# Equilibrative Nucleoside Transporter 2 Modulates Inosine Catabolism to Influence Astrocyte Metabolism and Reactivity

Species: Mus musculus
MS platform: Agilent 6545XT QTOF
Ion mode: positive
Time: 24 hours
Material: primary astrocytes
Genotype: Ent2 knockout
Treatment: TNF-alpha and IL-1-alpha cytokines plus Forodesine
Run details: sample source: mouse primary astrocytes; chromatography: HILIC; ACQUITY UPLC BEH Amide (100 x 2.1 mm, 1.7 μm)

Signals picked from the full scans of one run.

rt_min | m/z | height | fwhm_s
7.63 | 709.793 | 5.3e4 | 3
7.63 | 828.424 | 5.1e4 | 3
7.63 | 827.923 | 5.0e4 | 3
7.63 | 993.907 | 3.9e4 | 3
7.63 | 993.305 | 3.7e4 | 3
7.63 | 710.366 | 3.3e4 | 3
7.63 | 994.107 | 2.3e4 | 3
7.63 | 709.649 | 1.8e4 | 3
7.63 | 827.755 | 1.7e4 | 3
7.63 | 710.508 | 1.6e4 | 3
7.63 | 828.758 | 1.6e4 | 3
7.63 | 621.445 | 7.5e3 | 4
7.63 | 621.571 | 6.8e3 | 4
7.63 | 997.901 | 6.4e3 | 3
7.63 | 998.101 | 6.0e3 | 3
7.63 | 621.195 | 5.6e3 | 4
7.63 | 997.700 | 4.3e3 | 3
7.63 | 998.302 | 4.1e3 | 3
7.63 | 713.075 | 2.7e3 | 4
7.63 | 998.503 | 2.5e3 | 4
7.63 | 831.752 | 2.5e3 | 4
7.63 | 713.362 | 2.0e3 | 4
7.63 | 712.932 | 1.9e3 | 4
7.63 | 624.067 | 1.8e3 | 4
7.63 | 997.499 | 1.8e3 | 3
7.63 | 1241.626 | 1.8e3 | 3
7.63 | 1241.376 | 1.7e3 | 3
7.63 | 713.504 | 1.5e3 | 4
7.63 | 713.218 | 2.8e3 | 4
7.63 | 621.068 | 2.0e3 | 4
7.63 | 624.192 | 1.8e3 | 4
7.73 | 206.152 | 1.9e3 | 17
7.74 | 246.181 | 3.5e3 | 7
8.06 | 952.634 | 2.1e3 | 21
8.07 | 952.410 | 1.5e3 | 20
8.08 | 779.611 | 1.9e3 | 17
8.09 | 779.702 | 1.7e3 | 22
8.12 | 779.520 | 2.2e3 | 20
8.13 | 952.745 | 1.7e3 | 19
8.14 | 952.522 | 1.9e3 | 21
8.14 | 779.429 | 1.6e3 | 20
8.32 | 224.128 | 4.8e3 | 462
8.71 | 176.092 | 3.9e3 | 17
8.73 | 343.144 | 5.9e3 | 16
8.73 | 685.280 | 2.2e3 | 16
8.75 | 510.196 | 2.5e3 | 16
11.53 | 437.097 | 1.5e3 | 93
12.55 | 201.102 | 3.2e3 | 116
12.59 | 223.977 | 1.8e3 | 122
12.83 | 122.081 | 1.9e3 | 300
13.08 | 58.065 | 3.8e3 | 100
13.13 | 116.107 | 8.3e3 | 86
